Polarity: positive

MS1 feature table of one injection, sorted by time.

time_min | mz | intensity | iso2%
16.56 | 623.630 | 2.2e1 | -
16.56 | 624.194 | 2.1e1 | -
16.56 | 663.672 | 2.1e1 | -
16.56 | 569.574 | 1.8e1 | -
16.57 | 636.650 | 4.1e1 | -
16.57 | 413.268 | 3.5e1 | -
16.57 | 184.988 | 2.4e1 | -
16.57 | 215.123 | 2.3e1 | -
16.57 | 583.610 | 2.2e1 | -
16.57 | 399.305 | 1.5e1 | -
16.57 | 702.688 | 1.4e1 | -
16.57 | 617.454 | 1.3e1 | -
16.57 | 598.635 | 1.3e1 | -
16.57 | 526.529 | 2.7e1 | -
16.57 | 583.598 | 2.4e1 | -
16.57 | 656.595 | 2.0e1 | -
16.57 | 482.466 | 1.7e1 | -
16.57 | 651.662 | 1.5e1 | -
16.58 | 634.626 | 3.9e1 | -
16.58 | 563.530 | 2.7e1 | -
16.58 | 525.515 | 1.5e1 | -
16.59 | 568.587 | 4.6e1 | -
16.59 | 612.568 | 3.3e1 | -
16.59 | 579.576 | 2.6e1 | -
16.60 | 610.620 | 4.1e1 | -
16.60 | 602.563 | 3.6e1 | -
16.60 | 678.687 | 2.6e1 | -
16.60 | 591.563 | 2.5e1 | -
16.60 | 508.485 | 2.3e1 | -
16.60 | 569.582 | 2.1e1 | -
16.60 | 558.500 | 1.5e1 | -
16.60 | 257.137 | 1.4e1 | -
16.60 | 537.906 | 1.1e1 | -
16.60 | 758.235 | 1.1e1 | -
16.61 | 551.533 | 2.2e1 | -
16.61 | 197.979 | 1.2e1 | -
16.61 | 110.019 | 1.1e1 | -
16.62 | 581.584 | 2.6e1 | -
16.62 | 397.297 | 2.5e1 | -
16.62 | 518.475 | 1.6e1 | -
16.62 | 498.900 | 1.0e1 | -
16.62 | 464.426 | 9.9e0 | -
16.62 | 540.557 | 2.5e1 | -
16.62 | 512.527 | 1.9e1 | -
16.62 | 555.570 | 1.9e1 | -
16.62 | 419.318 | 1.7e1 | -
16.62 | 673.658 | 1.6e1 | -
16.63 | 304.985 | 2.4e1 | -
16.63 | 567.567 | 2.4e1 | -
16.63 | 633.623 | 2.0e1 | -
16.63 | 494.470 | 1.8e1 | -
16.63 | 443.341 | 1.6e1 | -
16.63 | 519.459 | 1.4e1 | -
16.63 | 124.088 | 1.3e1 | -
16.64 | 146.982 | 3.8e1 | -
16.64 | 536.514 | 3.7e1 | -
16.64 | 595.620 | 2.3e1 | -
16.64 | 677.678 | 1.6e1 | -
16.64 | 718.729 | 1.3e1 | -
16.65 | 273.170 | 4.4e1 | -
16.65 | 167.033 | 3.7e1 | -
16.65 | 429.243 | 2.9e1 | -
16.65 | 680.712 | 1.6e1 | -
16.65 | 170.096 | 1.4e1 | -
16.65 | 758.216 | 1.2e1 | -
16.66 | 546.498 | 2.6e1 | -
16.66 | 143.962 | 1.4e1 | -
16.67 | 783.581 | 5.0e1 | -
16.67 | 590.558 | 3.9e1 | -
16.67 | 652.661 | 2.5e1 | -
16.67 | 690.689 | 2.0e1 | -
16.68 | 102.129 | 2.6e1 | -
16.68 | 558.490 | 1.7e1 | -
16.68 | 716.708 | 1.6e1 | -
16.69 | 576.552 | 4.3e1 | -
16.69 | 610.627 | 3.1e1 | -
16.69 | 616.578 | 2.8e1 | -
16.69 | 304.970 | 2.2e1 | -
16.69 | 688.677 | 1.8e1 | -
16.70 | 650.660 | 3.6e1 | -
16.70 | 662.660 | 3.4e1 | -
16.70 | 664.672 | 2.6e1 | -
16.70 | 469.930 | 2.3e1 | -
16.70 | 520.486 | 2.1e1 | -
16.70 | 595.605 | 2.1e1 | -
16.70 | 217.106 | 1.8e1 | -
16.71 | 430.914 | 2.5e1 | -
16.71 | 586.535 | 2.4e1 | -
16.71 | 399.309 | 1.9e1 | -
16.71 | 572.525 | 1.5e1 | -
16.71 | 359.240 | 1.3e1 | -
16.71 | 554.439 | 1.2e1 | -
16.71 | 530.461 | 1.1e1 | -
16.72 | 622.630 | 4.9e1 | -
16.72 | 415.269 | 2.4e1 | -
16.72 | 532.478 | 2.0e1 | -
16.72 | 508.481 | 2.0e1 | -
16.72 | 700.662 | 1.7e1 | -
16.72 | 487.373 | 1.6e1 | -
16.72 | 544.490 | 1.5e1 | -
16.72 | 559.397 | 1.1e1 | -
16.73 | 538.541 | 3.4e1 | -
16.73 | 621.623 | 2.9e1 | -
16.73 | 674.655 | 2.4e1 | -
16.73 | 702.689 | 1.7e1 | -
16.73 | 186.150 | 1.4e1 | -
16.73 | 731.737 | 1.1e1 | -
16.73 | 524.517 | 3.4e1 | -
16.73 | 610.636 | 3.1e1 | -
16.73 | 605.589 | 1.9e1 | -
16.73 | 611.632 | 1.9e1 | -
16.73 | 170.102 | 1.4e1 | -
16.74 | 664.684 | 2.8e1 | -
16.74 | 619.597 | 2.5e1 | -
16.74 | 635.631 | 2.5e1 | -
16.74 | 555.569 | 1.5e1 | -
16.74 | 691.708 | 9.8e0 | -
16.74 | 855.224 | 9.1e0 | -
16.75 | 646.634 | 4.4e1 | -
16.75 | 576.546 | 3.6e1 | -
16.75 | 512.512 | 2.4e1 | -
16.75 | 362.933 | 2.1e1 | -
16.75 | 617.580 | 1.9e1 | -
16.75 | 570.591 | 1.9e1 | -
16.75 | 525.523 | 1.9e1 | -
16.75 | 338.342 | 1.9e1 | -
16.75 | 484.483 | 1.7e1 | -
16.75 | 112.087 | 1.1e1 | -
16.76 | 548.522 | 3.8e1 | -
16.76 | 182.191 | 3.1e1 | -
16.76 | 658.617 | 2.4e1 | -
16.76 | 704.697 | 2.2e1 | -
16.76 | 651.656 | 2.0e1 | -
16.76 | 560.510 | 1.9e1 | -
16.76 | 698.650 | 1.5e1 | -
16.76 | 485.350 | 1.4e1 | -
16.76 | 457.302 | 1.4e1 | -
16.76 | 701.691 | 1.1e1 | -
16.76 | 821.568 | 1.1e1 | -
16.77 | 539.528 | 2.9e1 | -
16.77 | 607.605 | 2.9e1 | -
16.77 | 633.622 | 2.9e1 | -
16.77 | 676.667 | 2.6e1 | -
16.77 | 609.608 | 2.5e1 | -
16.77 | 498.912 | 1.2e1 | -
16.78 | 590.570 | 4.5e1 | -
16.78 | 553.547 | 2.4e1 | -
16.78 | 645.619 | 2.3e1 | -
16.78 | 674.669 | 2.3e1 | -
16.78 | 549.518 | 1.6e1 | -
16.78 | 527.538 | 1.1e1 | -
16.78 | 696.627 | 9.3e0 | -
16.78 | 149.935 | 9.1e0 | -
16.78 | 229.144 | 3.6e1 | -
16.78 | 692.727 | 2.3e1 | -
16.78 | 603.570 | 2.2e1 | -
16.78 | 625.641 | 2.0e1 | -
16.78 | 684.639 | 1.6e1 | -
16.78 | 217.109 | 1.5e1 | -
16.78 | 558.502 | 1.5e1 | -
16.78 | 518.471 | 1.3e1 | -
16.78 | 141.959 | 1.0e1 | -
16.79 | 427.291 | 3.4e1 | -
16.79 | 630.594 | 3.0e1 | -
16.79 | 579.562 | 2.9e1 | -
16.79 | 534.509 | 2.7e1 | -
16.79 | 637.648 | 2.2e1 | -
16.79 | 587.513 | 1.8e1 | -
16.79 | 732.730 | 1.6e1 | -
16.79 | 712.676 | 1.3e1 | -
16.79 | 492.453 | 1.3e1 | -
16.80 | 543.122 | 4.7e1 | -
16.80 | 554.573 | 4.3e1 | -
16.80 | 588.557 | 3.0e1 | -
16.80 | 508.486 | 2.6e1 | -
16.80 | 392.295 | 1.9e1 | -
16.80 | 563.540 | 1.9e1 | -
16.80 | 700.678 | 1.7e1 | -
16.80 | 359.246 | 1.5e1 | -
16.80 | 521.480 | 1.1e1 | -
16.80 | 185.119 | 1.0e1 | -
16.81 | 634.629 | 5.0e1 | -
16.81 | 588.539 | 3.3e1 | -
16.81 | 520.491 | 1.9e1 | -
16.81 | 601.544 | 1.8e1 | -
16.81 | 519.138 | 1.5e1 | -
16.81 | 558.512 | 1.3e1 | -
16.81 | 541.543 | 1.3e1 | -
16.81 | 171.155 | 9.1e0 | -
16.82 | 595.609 | 3.0e1 | -
16.82 | 652.679 | 2.8e1 | -
16.82 | 574.535 | 2.7e1 | -
16.82 | 640.573 | 1.5e1 | -
16.82 | 355.291 | 1.4e1 | -
16.82 | 693.710 | 1.3e1 | -
16.83 | 550.534 | 4.5e1 | -
16.84 | 672.636 | 2.4e1 | -
16.84 | 511.497 | 1.2e1 | -
16.84 | 640.678 | 1.2e1 | -
16.84 | 441.297 | 3.9e1 | -
16.84 | 562.535 | 3.9e1 | -
16.84 | 591.565 | 2.1e1 | -
16.84 | 111.016 | 1.5e1 | -
16.84 | 615.565 | 1.3e1 | -
16.84 | 141.955 | 1.1e1 | -
16.85 | 441.309 | 3.7e1 | -
16.85 | 536.518 | 3.5e1 | -
16.85 | 567.567 | 2.7e1 | -
16.85 | 551.532 | 2.6e1 | -
16.85 | 658.618 | 2.5e1 | -
16.85 | 523.502 | 1.9e1 | -
16.85 | 480.448 | 1.9e1 | -
16.85 | 716.710 | 1.6e1 | -
16.85 | 505.446 | 1.2e1 | -
16.85 | 644.903 | 1.1e1 | -
16.86 | 607.597 | 2.7e1 | -
16.86 | 518.479 | 1.6e1 | -
16.87 | 552.547 | 4.6e1 | -
16.87 | 393.295 | 4.3e1 | -
16.87 | 430.908 | 3.0e1 | -
16.87 | 546.505 | 3.0e1 | -
16.87 | 197.977 | 1.5e1 | -
16.87 | 498.894 | 1.3e1 | -
16.87 | 304.300 | 1.0e1 | -
16.88 | 576.557 | 3.9e1 | -
16.88 | 526.532 | 3.7e1 | -
16.88 | 602.571 | 3.4e1 | -
16.88 | 554.563 | 3.2e1 | -
16.88 | 631.593 | 1.9e1 | -
16.88 | 170.098 | 1.4e1 | -
16.88 | 157.084 | 1.2e1 | -
16.88 | 728.705 | 1.0e1 | -
16.89 | 534.501 | 2.7e1 | -
16.89 | 469.931 | 2.5e1 | -
16.89 | 670.635 | 1.9e1 | -
16.89 | 415.281 | 1.4e1 | -
16.89 | 640.572 | 1.3e1 | -
16.89 | 568.586 | 4.4e1 | -
16.89 | 616.583 | 3.6e1 | -
16.89 | 662.654 | 3.1e1 | -
16.89 | 605.584 | 2.8e1 | -
16.89 | 704.702 | 1.7e1 | -
16.89 | 401.939 | 1.7e1 | -
16.89 | 508.947 | 1.3e1 | -
16.89 | 643.594 | 1.1e1 | -
16.90 | 273.170 | 4.8e1 | -
16.90 | 630.608 | 3.0e1 | -
16.90 | 664.673 | 2.9e1 | -
16.90 | 660.651 | 2.6e1 | -
16.90 | 487.370 | 1.8e1 | -
16.90 | 397.298 | 1.4e1 | -
16.90 | 626.652 | 1.0e1 | -
16.91 | 414.271 | 3.5e1 | -
16.91 | 593.580 | 3.1e1 | -
16.91 | 637.645 | 2.2e1 | -
16.91 | 692.712 | 2.1e1 | -
16.91 | 498.508 | 1.5e1 | -
16.91 | 559.394 | 1.4e1 | -
16.91 | 170.093 | 1.1e1 | -
16.91 | 173.080 | 1.0e1 | -
16.92 | 579.570 | 3.0e1 | -
16.92 | 644.618 | 3.0e1 | -
16.92 | 614.564 | 2.2e1 | -
16.92 | 547.499 | 2.1e1 | -
16.92 | 515.360 | 2.1e1 | -
16.92 | 572.522 | 1.4e1 | -
16.93 | 634.634 | 4.5e1 | -
16.93 | 508.492 | 2.4e1 | -
16.93 | 185.118 | 1.3e1 | -
16.93 | 576.924 | 1.0e1 | -
16.94 | 538.529 | 4.3e1 | -
16.94 | 362.925 | 1.9e1 | -
16.94 | 600.534 | 1.7e1 | -
16.94 | 537.916 | 1.5e1 | -
16.95 | 674.670 | 2.8e1 | -
16.95 | 666.695 | 2.3e1 | -
16.95 | 625.652 | 2.0e1 | -
16.95 | 259.156 | 1.9e1 | -
16.95 | 616.576 | 4.1e1 | -
16.95 | 549.516 | 2.3e1 | -
16.95 | 647.636 | 1.9e1 | -
16.95 | 315.184 | 1.2e1 | -
16.96 | 565.545 | 2.8e1 | -
16.97 | 662.666 | 3.3e1 | -
16.97 | 215.127 | 2.8e1 | -
16.97 | 619.604 | 1.8e1 | -
16.97 | 355.281 | 1.6e1 | -
16.97 | 359.240 | 1.6e1 | -
16.97 | 536.173 | 1.5e1 | -
16.97 | 197.976 | 1.4e1 | -
16.97 | 715.204 | 1.3e1 | -
16.97 | 559.505 | 1.1e1 | -
16.98 | 678.694 | 3.6e1 | -
16.98 | 628.590 | 1.9e1 | -
16.98 | 603.575 | 1.5e1 | -
16.99 | 360.325 | 4.6e1 | -
16.99 | 593.418 | 3.1e1 | -
16.99 | 284.185 | 2.1e1 | -
17.00 | 266.175 | 4.9e1 | -
17.00 | 536.510 | 3.0e1 | -
17.00 | 146.982 | 2.6e1 | -
17.00 | 642.591 | 2.3e1 | -
17.00 | 508.935 | 1.7e1 | -
17.00 | 494.466 | 1.5e1 | -
17.00 | 544.484 | 1.0e1 | -
17.00 | 498.905 | 2.1e1 | -
17.00 | 533.475 | 1.7e1 | -
17.00 | 243.124 | 8.1e0 | -
17.01 | 645.619 | 1.8e1 | -
17.02 | 414.276 | 2.9e1 | -
17.02 | 506.465 | 1.6e1 | -
17.02 | 766.736 | 1.0e1 | -
17.03 | 546.506 | 2.1e1 | -
17.03 | 625.642 | 1.9e1 | -
17.03 | 528.542 | 1.8e1 | -
17.03 | 301.153 | 1.2e1 | -
17.04 | 593.403 | 3.1e1 | -
17.04 | 647.619 | 2.6e1 | -
17.04 | 217.100 | 1.9e1 | -
17.04 | 718.724 | 1.7e1 | -
17.04 | 508.942 | 1.6e1 | -
17.05 | 630.607 | 3.9e1 | -
17.05 | 551.531 | 2.6e1 | -
17.05 | 186.148 | 2.3e1 | -
17.06 | 610.621 | 5.0e1 | -
17.06 | 430.916 | 3.6e1 | -
17.06 | 469.925 | 3.0e1 | -
17.06 | 102.127 | 3.0e1 | -
17.06 | 670.624 | 2.9e1 | -
17.06 | 575.418 | 2.4e1 | -
17.06 | 672.636 | 2.4e1 | -
17.06 | 694.710 | 2.4e1 | -
17.06 | 575.538 | 2.0e1 | -
17.06 | 530.475 | 1.7e1 | -
17.06 | 687.670 | 1.7e1 | -
17.06 | 102.090 | 1.4e1 | -
17.06 | 485.356 | 1.3e1 | -
17.06 | 720.731 | 1.3e1 | -
17.06 | 545.370 | 8.3e0 | -
17.06 | 273.172 | 5.0e1 | -
17.06 | 534.496 | 3.0e1 | -
17.06 | 401.941 | 2.9e1 | -
17.06 | 612.541 | 2.1e1 | -
17.06 | 703.690 | 1.6e1 | -
17.07 | 550.530 | 4.9e1 | -
17.07 | 637.653 | 2.9e1 | -
17.07 | 656.609 | 2.4e1 | -
17.07 | 689.669 | 1.8e1 | -
17.07 | 779.496 | 1.7e1 | -
17.07 | 482.469 | 1.7e1 | -
17.07 | 440.939 | 1.4e1 | -
17.07 | 730.739 | 1.3e1 | -
17.07 | 472.488 | 9.1e0 | -
17.08 | 401.937 | 3.2e1 | -
17.08 | 583.601 | 2.5e1 | -
17.08 | 677.669 | 1.9e1 | -
17.08 | 170.095 | 1.6e1 | -
17.09 | 616.584 | 4.3e1 | -
17.09 | 609.612 | 3.7e1 | -
17.09 | 522.503 | 3.4e1 | -
17.09 | 555.579 | 2.3e1 | -
17.09 | 681.485 | 2.0e1 | -
17.09 | 661.635 | 1.9e1 | -
17.09 | 547.492 | 1.3e1 | -
17.09 | 490.424 | 1.2e1 | -
17.09 | 499.510 | 1.0e1 | -
17.10 | 635.630 | 3.6e1 | -
17.10 | 859.616 | 3.2e1 | -
17.10 | 688.682 | 3.2e1 | -
17.10 | 665.480 | 2.8e1 | -
17.10 | 551.539 | 2.6e1 | -
17.10 | 736.537 | 2.1e1 | -
17.10 | 528.552 | 2.0e1 | -
17.10 | 802.800 | 1.2e1 | -
17.11 | 662.661 | 4.7e1 | -
17.11 | 664.675 | 4.1e1 | -
17.11 | 526.531 | 3.3e1 | -
17.11 | 652.673 | 3.1e1 | -
17.11 | 701.414 | 2.4e1 | -
17.11 | 668.597 | 1.8e1 | -
17.11 | 545.475 | 1.7e1 | -
17.11 | 675.672 | 1.7e1 | -
17.11 | 464.431 | 1.7e1 | -
17.11 | 236.983 | 1.3e1 | -
17.11 | 170.100 | 1.3e1 | -
17.11 | 646.626 | 4.7e1 | -
17.11 | 658.631 | 4.2e1 | -
17.11 | 588.547 | 3.9e1 | -
17.11 | 600.551 | 3.0e1 | -
17.11 | 748.536 | 2.7e1 | -
17.11 | 614.563 | 2.6e1 | -
17.11 | 700.678 | 2.6e1 | -
17.11 | 689.164 | 2.0e1 | -
17.11 | 688.446 | 1.9e1 | -
17.11 | 515.356 | 1.5e1 | -
17.11 | 304.295 | 1.4e1 | -
17.12 | 129.988 | 4.9e1 | -
17.12 | 524.516 | 4.3e1 | -
17.12 | 644.621 | 3.8e1 | -
17.12 | 1103.749 | 3.6e1 | -
